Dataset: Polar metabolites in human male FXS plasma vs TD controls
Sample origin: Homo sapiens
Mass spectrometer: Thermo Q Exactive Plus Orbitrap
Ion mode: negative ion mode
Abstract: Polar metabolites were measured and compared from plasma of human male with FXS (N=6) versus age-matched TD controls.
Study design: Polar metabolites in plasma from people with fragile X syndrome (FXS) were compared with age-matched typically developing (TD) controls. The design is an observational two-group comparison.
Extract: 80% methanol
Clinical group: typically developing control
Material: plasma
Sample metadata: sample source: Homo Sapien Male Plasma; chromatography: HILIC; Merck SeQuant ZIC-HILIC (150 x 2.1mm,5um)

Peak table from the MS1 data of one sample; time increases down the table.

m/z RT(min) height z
217.072 2.62 9.0e4 -
258.992 2.62 7.3e4 -
136.050 2.64 7.8e5 -
209.067 2.64 4.5e5 -
169.097 2.64 4.3e5 -
187.062 2.64 4.2e5 -
201.077 2.64 3.3e5 -
212.094 2.64 2.9e5 -
200.094 2.64 2.8e5 -
131.070 2.64 2.5e5 -
76.003 2.64 1.9e5 -
204.088 2.64 1.8e5 -
169.051 2.64 1.7e5 -
151.062 2.64 1.6e5 -
140.045 2.64 1.5e5 -
104.024 2.64 1.3e5 -
115.050 2.64 1.1e5 -
176.046 2.64 1.1e5 -
79.029 2.64 1.1e5 -
218.104 2.64 1.0e5 -
197.082 2.64 9.7e4 -
180.077 2.64 9.2e4 -
140.071 2.64 8.9e4 -
215.056 2.64 8.4e4 -
189.041 2.64 8.4e4 -
181.050 2.64 8.3e4 -
233.012 2.64 8.2e4 -
271.095 2.64 7.8e4 -
137.071 2.64 7.2e4 -
247.929 2.65 1.1e5 -
151.039 2.67 2.6e5 -
108.032 2.67 1.2e5 -
188.093 2.67 1.1e5 -
72.992 2.67 1.0e5 -
118.004 2.67 9.1e4 -
130.013 2.67 8.6e4 -
123.030 2.67 7.5e4 -
158.054 2.67 7.3e4 -
274.039 2.67 7.1e4 -
244.976 2.67 8.5e4 -
211.083 2.69 3.5e5 -
165.055 2.69 1.6e5 -
138.019 2.69 1.3e5 -
107.049 2.69 1.3e5 -
121.003 2.69 1.0e5 -
95.013 2.69 9.0e4 -
253.072 2.69 8.5e4 -
144.019 2.69 8.1e4 -
870.586 2.69 7.3e4 -
100.984 2.69 7.0e4 -
74.989 2.72 7.6e5 -
93.000 2.72 2.9e5 -
92.020 2.72 2.3e5 -
93.018 2.72 1.8e5 -
192.066 2.72 1.2e5 -
150.055 2.72 8.1e4 -
156.066 2.74 7.6e4 -
275.023 2.76 1.2e5 -
247.028 2.76 1.0e5 1
277.002 2.76 1.0e5 -
158.081 2.76 8.0e4 -
169.051 2.79 1.4e5 -
203.057 2.79 1.3e5 -
180.054 2.79 7.0e4 -
257.013 2.81 2.1e5 1
236.025 2.81 1.3e5 -
154.086 2.81 9.0e4 -
189.985 2.83 4.4e5 -
140.045 2.83 8.8e4 -
197.082 2.83 8.3e4 -
139.003 2.83 7.6e4 -
107.049 2.83 7.5e4 -
131.035 2.86 8.2e5 -
76.003 2.86 3.2e5 -
96.984 2.86 8.2e4 -
149.071 2.86 7.7e4 -
92.032 2.86 7.2e4 -
116.042 2.88 8.7e4 -
218.012 2.88 8.6e4 -
94.040 2.88 8.3e4 -
84.044 2.88 7.1e4 -
98.948 2.91 1.6e5 -
245.013 2.91 1.2e5 -
123.901 2.91 1.2e5 -
99.044 2.91 9.3e4 -
203.001 2.91 8.3e4 -
148.039 2.91 8.2e4 -
165.066 2.93 9.1e4 -
126.027 2.93 7.3e4 -
138.066 2.95 4.4e5 -
116.024 2.95 4.2e5 -
101.060 2.95 4.0e5 -
94.003 2.95 3.1e5 -
134.071 2.95 3.1e5 -
135.067 2.95 2.9e5 -
138.030 2.95 2.4e5 -
148.062 2.95 2.2e5 -
147.030 2.95 2.0e5 -
199.073 2.95 1.8e5 -
158.035 2.95 1.7e5 -
172.070 2.95 1.5e5 -
227.104 2.95 1.5e5 -
98.035 2.95 1.5e5 -
97.065 2.95 1.5e5 -
151.061 2.95 1.4e5 -
115.029 2.95 1.2e5 -
147.055 2.95 1.1e5 -
118.003 2.95 1.1e5 -
149.054 2.95 1.1e5 -
252.100 2.95 1.1e5 -
72.992 2.95 1.1e5 -
287.023 2.95 1.0e5 -
117.045 2.95 1.0e5 -
155.045 2.95 9.7e4 -
137.071 2.95 9.4e4 -
153.018 2.95 9.0e4 -
149.082 2.95 8.9e4 -
119.043 2.95 8.9e4 -
178.073 2.95 8.3e4 -
231.088 2.95 8.1e4 -
158.054 2.95 8.0e4 -
209.045 2.95 8.0e4 -
125.071 2.95 7.6e4 -
105.018 2.95 7.1e4 -
162.041 2.95 7.0e4 -
238.969 2.98 1.5e5 -
141.066 2.98 1.1e5 -
193.050 2.98 8.6e4 -
156.066 2.98 8.4e4 -
187.097 2.98 7.6e4 -
229.072 2.98 8.1e4 -
191.001 3.00 3.1e5 -
126.055 3.00 9.5e4 -
133.991 3.00 9.4e4 -
100.003 3.00 8.8e4 -
263.104 3.03 8.1e5 1
134.060 3.03 3.1e5 -
190.965 3.03 2.6e5 -
367.104 3.03 1.7e5 -
84.027 3.03 1.3e5 -
115.050 3.03 1.3e5 -
122.071 3.03 1.2e5 -
92.032 3.03 9.2e4 -
187.073 3.03 8.2e4 -
352.016 3.03 1.2e5 -
234.992 3.03 7.2e4 -
217.017 3.05 1.1e5 -
154.086 3.05 7.4e4 -
103.998 3.05 7.0e4 -
79.956 3.07 3.3e5 -
230.105 3.07 1.5e5 -
188.093 3.07 1.4e5 -
190.054 3.07 1.2e5 -
215.093 3.07 1.2e5 -
206.046 3.07 1.0e5 -
181.050 3.07 9.6e4 -
271.083 3.07 9.5e4 -
218.104 3.07 9.4e4 -
136.990 3.07 8.2e4 -
197.082 3.07 8.2e4 -
212.057 3.07 7.2e4 -
246.008 3.07 7.0e4 -
253.121 3.07 7.0e4 -
188.035 3.10 1.6e5 -
116.927 3.12 6.3e5 -
238.108 3.12 2.0e5 1
144.045 3.12 1.1e5 -
259.082 3.12 9.0e4 -
137.007 3.15 8.8e4 -
353.049 3.15 6.5e5 1
345.156 3.17 9.9e4 -
197.093 3.19 7.7e4 -
86.939 3.22 3.1e5 -
205.980 3.22 1.8e5 -
158.035 3.22 1.4e5 -
126.027 3.22 1.0e5 -
147.055 3.22 9.8e4 -
97.003 3.22 8.2e4 -
199.073 3.24 1.2e5 -
99.044 3.24 9.8e4 -
197.082 3.24 7.5e4 -
212.057 3.24 7.3e4 -
90.026 3.24 7.0e4 -
188.002 3.26 5.7e5 -
136.998 3.26 1.3e5 -
152.985 3.26 1.1e5 -
172.070 3.26 9.9e4 -
119.043 3.26 9.5e4 -
187.097 3.26 8.5e4 -
181.061 3.26 7.5e4 -
233.012 3.29 3.7e5 1
158.081 3.29 1.9e5 -
541.266 3.29 1.5e5 -
255.160 3.29 8.9e4 -
243.077 3.29 7.2e4 -
120.995 3.31 5.6e5 -
149.986 3.31 1.6e5 -
137.071 3.31 8.1e4 -
847.591 3.31 7.3e4 -
90.970 3.31 7.2e4 -
